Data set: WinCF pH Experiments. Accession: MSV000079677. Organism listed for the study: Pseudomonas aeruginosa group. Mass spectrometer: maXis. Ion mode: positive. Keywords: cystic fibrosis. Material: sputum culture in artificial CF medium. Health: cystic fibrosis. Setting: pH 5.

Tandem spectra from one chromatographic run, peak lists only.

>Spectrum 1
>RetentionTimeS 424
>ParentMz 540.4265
Product m/z;RA
540.429;3444
538.596;2455
404.282;1373
398.277;1216
345.710;1396
335.119;1554
309.134;1959
303.232;1284
301.134;1261
297.168;1937
288.290;1194
283.184;1261
273.093;1216
271.322;1194
271.280;2342
271.201;1577
270.315;5449
270.279;9999
268.237;1239
267.128;1442
261.110;1216
253.258;1306
247.834;1463
244.168;1532
242.295;1644
242.094;1621
226.081;1351
217.110;1734
197.081;1532
184.073;2185
169.086;1194
161.146;1396
155.011;2274
140.146;1284
140.084;1261
101.055;1239

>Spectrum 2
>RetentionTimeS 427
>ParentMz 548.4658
Product m/z;RA
548.465;9999
527.265;909
501.267;890
436.244;928
421.254;947
403.491;1042
344.230;890
331.707;1250
321.239;1970
305.217;928
303.710;1439
291.238;1042
276.877;928
271.319;1080
271.275;1155
270.798;1061
270.313;6459
270.278;5209
250.158;1061
249.106;1212
245.293;1080
239.205;1307
220.178;1932
219.172;5546
209.110;966
204.073;1099
184.085;1212
164.920;1231
163.151;890
149.029;947
142.912;1099
133.085;890
120.091;1155
112.112;1231
104.111;1742
95.083;1155

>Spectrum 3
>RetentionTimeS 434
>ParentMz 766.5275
Product m/z;RA
763.596;1073
739.590;1034
730.391;1034
627.550;1188
609.492;1016
608.491;1609
590.484;1399
589.490;1437
579.533;996
576.677;1302
560.868;1053
506.354;1207
468.374;2739
467.368;1417
454.294;1149
440.039;1283
402.825;1226
382.129;977
371.246;1322
366.156;1169
362.171;1034
321.272;977
277.212;1111
238.849;1169
234.981;1053
223.132;1092
204.087;1130
187.086;1437
185.202;1705
185.074;3430
184.074;9999
173.117;1130
164.010;1092
138.056;1016
126.050;958
121.105;1034

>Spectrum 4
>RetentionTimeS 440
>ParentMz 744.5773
Product m/z;RA
740.558;368
683.485;420
620.958;368
606.553;608
605.543;1461
604.607;439
604.539;698
603.529;853
603.484;375
603.127;478
602.551;1034
601.509;381
578.536;375
431.190;381
419.230;381
377.294;453
350.811;330
343.114;381
338.289;375
310.303;478
249.235;368
217.131;653
207.994;439
203.107;368
185.076;575
184.073;9999
178.106;427
152.095;368
149.141;388
145.049;330
135.933;401
125.005;711
121.098;355
113.136;330
104.109;459
51.060;355

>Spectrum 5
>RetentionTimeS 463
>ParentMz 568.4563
Product m/z;RA
568.461;4311
399.314;977
396.350;1053
383.350;1437
381.379;1322
379.302;1207
378.346;1053
338.216;996
328.324;1149
328.195;1456
307.212;1053
300.111;1207
299.313;958
298.309;9999
298.183;1188
297.174;1743
293.213;1053
286.307;1265
284.302;1207
280.152;1207
270.319;1034
254.091;1016
241.110;1188
215.167;1245
207.135;977
198.157;977
197.073;1207
181.116;958
169.082;1877
156.102;977
155.021;1149
147.113;1073
139.072;977
129.137;1399
106.053;1302
95.084;958

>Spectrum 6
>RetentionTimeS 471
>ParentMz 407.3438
Product m/z;RA
407.343;9999
387.858;269
368.146;432
367.258;285
365.273;310
360.109;274
357.233;249
341.911;249
337.204;371
319.200;239
319.033;330
316.171;239
311.134;249
280.271;239
265.273;345
264.268;1158
256.795;310
242.067;274
236.174;290
219.171;249
203.172;239
192.176;356
191.188;280
189.094;280
184.074;1067
183.096;325
179.147;325
151.086;249
135.118;300
133.102;259
125.998;325
125.001;280
122.102;305
121.072;264
105.069;320
98.983;254

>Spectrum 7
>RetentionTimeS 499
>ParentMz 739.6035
Product m/z;RA
736.573;476
735.564;449
602.538;366
382.299;551
381.296;2085
204.086;310
187.080;400
186.077;1409
185.076;2020
184.074;9999
126.055;321
124.998;680

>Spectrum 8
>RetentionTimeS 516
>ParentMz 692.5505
Product m/z;RA
577.556;1133
573.397;934
560.425;875
463.344;934
429.293;1093
423.281;1074
411.250;1034
406.355;1372
405.290;1133
403.292;1173
385.189;954
373.313;934
367.338;1113
365.234;1451
363.318;875
331.219;1153
329.323;1034
313.276;994
310.247;895
309.142;1471
290.191;1113
282.288;994
279.151;934
264.270;1093
255.122;954
204.091;994
195.058;1034
191.108;974
186.072;1093
185.074;2147
184.072;9999
177.091;895
147.881;1213
144.117;934
138.050;1133
130.121;1332

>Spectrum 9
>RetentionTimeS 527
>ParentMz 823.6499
Product m/z;RA
823.646;870
819.680;531
761.579;639
761.435;477
639.556;393
565.555;431
563.445;470
540.327;408
505.344;400
482.524;516
442.338;408
441.333;1170
425.330;608
424.419;631
424.323;985
423.391;393
423.322;2486
415.704;416
403.323;400
402.342;454
366.158;508
345.747;393
328.155;539
277.229;416
267.274;431
205.089;554
204.091;400
186.080;416
185.079;1385
184.073;9999
165.015;385
162.973;516
149.174;408
133.086;562
64.904;485
56.925;423

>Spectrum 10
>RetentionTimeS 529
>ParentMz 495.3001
Product m/z;RA
495.300;9999
493.352;668
492.968;695
492.416;590
480.392;564
478.504;590
450.336;590
446.392;734
436.387;511
432.314;498
419.275;577
395.250;682
377.164;564
376.315;511
366.098;564
363.198;682
351.326;629
321.278;577
312.201;642
291.236;603
270.311;747
270.280;1677
258.272;616
255.232;904
245.148;603
244.255;839
240.271;511
214.253;708
199.124;564
197.093;629
190.126;511
184.071;839
174.160;642
151.160;564
144.103;655
105.071;865

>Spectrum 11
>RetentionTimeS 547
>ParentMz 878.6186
Product m/z;RA
876.678;1515
862.609;1439
860.601;1338
808.563;2398
724.478;1313
700.565;1389
698.559;1869
670.974;2020
603.536;1338
578.536;1666
575.508;1413
554.540;1338
540.586;1439
538.595;5048
536.506;9618
520.518;2500
519.501;2854
518.494;4519
506.494;1413
483.519;1515
482.533;1894
469.225;1338
441.266;1793
435.357;1540
392.300;1389
384.183;1970
313.279;2298
299.000;1313
284.279;2524
282.286;1363
265.272;1313
243.160;1515
189.162;1313
184.074;9999
135.116;1465
114.921;1389

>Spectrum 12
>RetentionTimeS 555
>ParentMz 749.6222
Product m/z;RA
607.564;342
606.553;1494
605.550;1609
392.296;321
361.270;311
186.078;307
185.074;984
184.073;9999

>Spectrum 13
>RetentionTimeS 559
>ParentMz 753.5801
Product m/z;RA
753.587;1334
750.479;527
709.479;527
698.486;688
697.478;1817
694.510;884
640.360;518
614.558;484
574.492;680
570.516;696
561.489;671
551.519;663
482.357;527
477.406;459
441.295;467
415.243;620
413.272;561
387.291;510
361.273;1172
340.346;467
340.299;459
337.270;450
329.932;484
311.284;459
241.186;518
197.232;578
195.010;569
185.132;535
184.130;459
184.073;9999
165.165;637
164.007;603
146.982;824
137.133;510
120.969;476
118.083;527

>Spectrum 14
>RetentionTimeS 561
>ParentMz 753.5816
Product m/z;RA
753.584;1200
751.647;600
749.565;460
709.543;665
697.462;567
694.514;1060
615.576;583
611.543;624
611.455;509
574.505;460
573.477;633
570.583;501
482.521;698
467.328;460
416.366;468
397.263;518
387.299;460
361.302;764
361.272;1348
339.372;493
339.295;477
337.160;550
296.151;534
259.202;460
227.174;452
185.078;994
184.073;9999
175.131;550
165.012;509
163.110;460
163.070;526
144.079;485
133.104;559
124.118;485
98.080;452
45.074;542

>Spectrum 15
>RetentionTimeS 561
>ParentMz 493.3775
Product m/z;RA
477.446;1247
472.386;1164
463.276;1039
460.452;1247
452.332;4865
451.330;4531
449.379;1393
440.394;1060
434.326;2849
433.927;1330
433.384;1642
433.321;9481
409.203;1164
407.337;1496
406.331;3430
405.325;9999
397.383;1122
310.303;1019
295.317;1143
294.320;1538
281.294;1122
252.203;1268
226.124;1579
223.189;998
211.203;1143
173.023;1206
167.109;1039
155.012;1289
129.141;1247
127.150;1185
126.105;1310
123.119;1310
121.100;1185
111.121;1227
109.100;1081
90.026;1164

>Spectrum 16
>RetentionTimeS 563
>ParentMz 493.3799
Product m/z;RA
493.380;1142
490.406;700
476.408;843
456.150;743
453.341;843
452.336;1200
451.328;5541
447.471;1000
445.367;1543
435.361;814
434.328;3286
433.321;9999
432.814;729
407.329;800
406.329;4128
405.330;6757
390.336;785
335.294;685
333.197;700
327.248;771
295.320;643
294.312;629
286.313;629
272.135;843
260.237;914
249.219;629
247.212;643
239.134;657
216.174;629
209.191;957
191.179;986
155.009;1214
154.124;671
153.055;629
138.127;843
109.096;743

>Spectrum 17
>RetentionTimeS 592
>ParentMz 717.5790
Product m/z;RA
703.420;581
613.335;699
579.537;1300
578.520;640
577.515;591
575.520;798
537.509;729
521.499;975
520.497;1182
519.503;798
518.495;2895
507.519;650
506.500;965
461.327;571
438.505;1163
398.084;591
378.312;709
349.343;571
339.288;828
319.222;611
300.284;571
282.275;640
266.281;680
265.283;680
264.266;5576
264.041;581
263.273;640
257.194;709
252.265;571
188.087;719
186.080;571
185.077;1428
184.074;9999
141.122;601
140.066;611
133.084;857

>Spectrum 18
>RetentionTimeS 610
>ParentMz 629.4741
Product m/z;RA
629.478;9999
627.622;1871
575.497;1999
545.356;1312
510.551;1484
494.472;1247
482.453;1204
395.363;1225
375.705;1268
373.220;1225
367.235;1440
360.225;1527
349.202;1204
347.286;1183
347.208;1290
335.261;1505
301.214;1355
291.196;1139
277.229;1398
275.265;1139
274.086;1377
269.247;1312
261.225;1764
239.088;1247
221.132;1161
199.112;1247
194.051;1247
183.133;1312
180.103;1268
176.988;1204
160.105;1420
144.074;1290
133.087;1161
124.092;1914
111.121;1377
107.083;1420

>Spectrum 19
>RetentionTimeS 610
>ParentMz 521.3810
Product m/z;RA
521.378;3725
519.400;2824
513.828;2118
507.547;2981
506.561;2981
505.510;2705
504.516;2235
481.501;2235
433.324;3215
406.303;2196
405.354;2079
377.225;2235
376.264;2235
327.252;3137
322.351;3371
320.369;2510
299.254;2118
295.275;2705
286.305;3059
285.295;2157
284.297;3803
282.312;9999
272.299;3491
270.272;2353
268.298;3371
264.263;2392
254.278;6430
243.156;2942
224.104;2118
201.069;2118
195.005;2274
158.062;2666
137.138;2157
125.136;2666
124.091;4626
109.108;2040

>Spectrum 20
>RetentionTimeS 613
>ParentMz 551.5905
Product m/z;RA
551.597;3198
549.423;1115
536.513;1755
534.560;1261
520.629;1225
513.487;1207
511.568;1261
510.554;2688
496.505;969
493.548;2724
492.548;7348
492.315;1517
490.433;1170
372.353;969
311.369;987
311.296;9999
299.308;1261
298.311;2632
296.329;1133
286.310;1462
283.262;3474
282.316;1389
280.270;1005
270.279;9286
257.270;969
254.283;1737
252.181;987
240.240;1152
197.190;1133
193.119;1005
184.208;987
141.098;1060
131.053;1243
125.087;1334
111.119;1005
106.948;1115

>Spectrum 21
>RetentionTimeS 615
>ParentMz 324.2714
Product m/z;RA
324.271;9999
322.179;657
301.041;442
277.158;518
266.128;404
265.963;859
261.142;467
253.110;429
252.127;518
251.279;555
240.125;379
238.152;493
223.753;846
220.087;594
208.123;555
196.114;467
184.068;454
183.085;745
176.085;568
156.064;505
154.067;505
149.128;353
147.079;669
133.104;631
121.098;922
121.067;568
121.017;594
113.131;581
113.042;417
112.029;480
111.115;555
107.087;657
99.001;732
98.009;770

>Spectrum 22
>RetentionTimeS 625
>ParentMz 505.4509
Product m/z;RA
503.524;9999
503.455;5464
502.520;3598
490.535;3667
490.420;3132
457.352;2932
381.263;3732
359.228;3398
354.148;3265
351.255;3998
349.357;2999
347.739;4600
327.198;3265
315.274;3332
289.839;4265
287.324;3465
287.169;4466
286.311;3065
282.327;3667
268.306;3800
258.304;4931
258.269;3332
254.286;4798
235.134;3132
233.075;3265
224.167;3332
193.114;2999
174.078;2999
164.069;2865
158.966;3132
154.099;2999
151.860;5997
142.120;3533
128.118;3265
117.077;2865
97.010;3800

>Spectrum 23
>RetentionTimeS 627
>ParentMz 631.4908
Product m/z;RA
631.491;9999
629.570;3078
629.476;2925
628.649;1244
615.607;1484
567.593;1354
537.505;1244
468.370;1376
444.346;1244
377.296;1833
355.257;1266
347.288;1201
319.227;1943
317.212;1506
314.271;1332
291.148;1398
286.301;1987
277.182;1594
272.293;1354
269.199;1266
264.275;1222
262.265;1616
253.968;1222
250.984;1420
225.225;1332
221.113;1288
207.121;1506
177.105;1222
170.128;1420
168.114;1222
151.075;1332
124.088;1550
111.116;1201
110.070;1288
97.075;1462
96.042;1376

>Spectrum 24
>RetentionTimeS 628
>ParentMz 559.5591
Product m/z;RA
559.562;9999
557.661;1545
557.615;1662
557.554;1639
557.493;1920
557.456;1498
557.266;1874
556.555;3559
521.510;1452
516.390;1733
497.478;1335
493.867;1311
374.246;1288
349.211;1358
314.307;1335
313.298;1452
312.297;1662
300.318;1944
298.306;1944
286.306;1686
284.310;1756
279.140;1264
273.286;1452
271.280;1896
269.240;2670
264.268;2178
235.243;1358
221.109;1428
212.200;1428
193.157;1405
185.142;1662
143.105;1264
125.072;1545
111.091;4240
109.100;1288
104.107;1522

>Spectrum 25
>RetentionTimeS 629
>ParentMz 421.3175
Product m/z;RA
421.319;9999
379.192;544
377.256;557
377.217;693
373.247;520
363.288;520
361.227;619
349.171;507
345.304;495
332.326;619
318.249;978
305.274;557
286.225;978
248.166;730
235.133;594
224.100;755
224.003;829
214.223;879
212.104;532
211.092;643
209.119;656
208.097;730
195.057;544
190.808;656
165.175;619
152.121;544
133.083;779
127.080;680
125.047;978
124.084;643
123.116;705
119.085;668
107.085;693
105.068;582
97.098;656
95.095;507

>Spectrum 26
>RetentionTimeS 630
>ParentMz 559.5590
Product m/z;RA
559.562;9999
557.565;2375
557.482;5252
556.542;3145
556.487;2040
556.281;1907
493.553;1805
492.657;1940
487.096;2107
470.046;1940
448.047;1805
387.067;1639
350.364;1740
313.300;1740
303.190;1673
300.307;2542
299.310;1940
283.304;2542
282.281;1805
272.997;2208
272.285;1973
271.277;3178
270.280;1840
267.283;1673
266.276;2107
265.270;3077
264.272;3647
237.109;1673
235.057;1673
179.080;1740
176.064;2107
149.135;2107
144.076;2175
124.091;1940
107.085;1705
105.070;2007

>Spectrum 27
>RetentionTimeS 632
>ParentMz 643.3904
Product m/z;RA
643.390;9999
641.641;1333
626.543;1091
620.310;1677
608.548;1010
607.568;990
578.486;1878
577.503;2546
576.496;5170
574.469;1919
548.481;1131
510.554;1333
467.530;990
462.087;1050
419.295;1091
376.288;990
345.256;990
333.295;1131
283.261;1030
282.278;1111
267.271;970
265.199;1111
264.269;1131
257.206;1030
210.124;970
191.072;1232
188.105;1131
177.118;990
166.089;1373
135.005;1050
128.152;990
124.085;2040
123.936;1152
110.068;1030
109.102;1293
98.104;1111

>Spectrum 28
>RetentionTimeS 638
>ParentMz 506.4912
Product m/z;RA
504.583;3161
504.513;2184
492.543;4367
487.517;2241
487.451;2413
474.452;2529
466.312;2298
447.298;2470
411.431;2585
401.345;2815
396.367;2470
373.235;2759
337.145;2184
327.355;3276
324.359;4138
301.203;2700
286.311;3161
283.756;2815
282.310;5864
282.280;4885
268.259;3217
266.300;2873
264.265;3103
257.272;3447
254.280;9999
252.278;2356
251.256;2932
250.257;2873
242.292;3332
238.996;3679
197.086;2126
179.112;3217
123.114;2644
121.102;3276
95.083;2873
86.898;3735

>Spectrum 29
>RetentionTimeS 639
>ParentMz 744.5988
Product m/z;RA
744.603;1379
741.671;1034
741.606;1014
727.599;1177
606.559;1237
605.549;1561
605.491;1197
603.510;1197
591.472;1297
568.462;953
564.536;1034
549.472;852
548.535;1420
546.519;2251
517.503;1014
466.531;1217
464.230;892
427.322;1075
425.209;973
412.347;852
367.288;1034
362.027;1156
342.322;933
339.295;953
306.279;832
300.289;973
278.231;1440
265.270;953
264.268;4057
252.266;1075
196.002;1055
184.097;953
184.073;9999
165.009;933
141.162;892
120.969;1136

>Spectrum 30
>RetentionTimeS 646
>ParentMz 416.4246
Product m/z;RA
416.425;9999
414.413;401
414.316;284
414.255;724
400.319;460
399.203;587
378.195;421
377.418;431
377.322;294
376.284;460
373.271;411
371.251;499
369.257;362
368.356;470
348.280;518
336.197;421
334.283;342
300.811;372
280.122;342
279.161;352
269.166;294
242.193;381
218.190;587
203.118;352
197.073;401
180.138;607
146.025;587
124.087;401
123.123;274
117.068;675
